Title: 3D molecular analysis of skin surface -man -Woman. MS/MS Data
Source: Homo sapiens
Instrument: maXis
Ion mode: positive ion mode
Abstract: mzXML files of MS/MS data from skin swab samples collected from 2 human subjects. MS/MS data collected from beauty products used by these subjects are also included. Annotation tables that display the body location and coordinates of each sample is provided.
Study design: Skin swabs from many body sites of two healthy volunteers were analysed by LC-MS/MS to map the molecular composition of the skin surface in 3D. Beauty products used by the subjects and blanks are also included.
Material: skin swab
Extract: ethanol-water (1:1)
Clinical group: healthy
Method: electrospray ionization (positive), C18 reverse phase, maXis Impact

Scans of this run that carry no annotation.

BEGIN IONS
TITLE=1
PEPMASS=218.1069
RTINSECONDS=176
147.954 72
152.965 65
156.105 91
168.914 87
170.010 85
170.109 98
173.115 76
174.989 70
177.009 100
201.009 100
END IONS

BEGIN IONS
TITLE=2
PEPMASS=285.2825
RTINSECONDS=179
99.866 40
109.112 39
146.973 40
149.138 34
187.175 41
243.235 40
255.048 40
265.260 35
266.267 32
285.280 100
END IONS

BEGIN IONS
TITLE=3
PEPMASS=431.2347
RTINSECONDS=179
96.029 93
132.991 66
216.139 73
217.125 68
242.140 64
314.201 77
321.663 61
388.207 71
396.030 68
416.132 100
END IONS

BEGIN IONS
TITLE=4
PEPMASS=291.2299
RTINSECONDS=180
118.015 31
119.092 35
142.124 29
160.132 100
252.038 37
258.975 38
263.908 31
273.218 54
289.216 58
291.228 32
END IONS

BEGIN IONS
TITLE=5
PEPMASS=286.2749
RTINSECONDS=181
146.120 81
164.895 81
166.954 85
177.165 79
193.999 73
198.987 79
235.012 69
271.206 100
271.954 77
284.206 87
END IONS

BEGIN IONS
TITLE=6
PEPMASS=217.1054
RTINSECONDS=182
141.074 12
156.966 17
175.031 6
175.856 6
175.912 3
181.080 16
184.014 13
193.000 12
215.095 17
217.106 100
END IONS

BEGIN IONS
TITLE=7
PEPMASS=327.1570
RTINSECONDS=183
115.055 30
137.056 31
225.055 22
267.268 20
285.278 100
285.304 25
286.277 20
293.882 27
295.143 21
327.156 26
END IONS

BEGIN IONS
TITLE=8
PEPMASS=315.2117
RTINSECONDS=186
143.075 10
149.062 83
186.120 87
212.986 94
239.047 94
294.210 100
313.153 65
END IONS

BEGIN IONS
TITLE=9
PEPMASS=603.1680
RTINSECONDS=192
153.054 71
344.908 77
371.345 77
386.464 87
415.308 77
423.725 81
443.126 87
527.001 74
557.669 73
593.318 100
END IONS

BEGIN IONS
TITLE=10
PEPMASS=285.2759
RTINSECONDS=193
103.075 38
133.993 36
135.129 56
137.135 43
142.061 35
153.126 47
227.036 39
243.031 43
266.273 37
285.278 100
END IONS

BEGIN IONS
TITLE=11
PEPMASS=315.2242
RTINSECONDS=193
107.049 38
122.077 38
171.867 31
220.995 37
273.104 32
276.979 34
281.154 40
281.181 38
297.084 38
315.224 100
END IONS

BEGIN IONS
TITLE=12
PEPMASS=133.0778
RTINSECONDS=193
106.065 28
112.028 33
114.102 20
116.108 25
118.071 39
131.061 25
133.076 100
END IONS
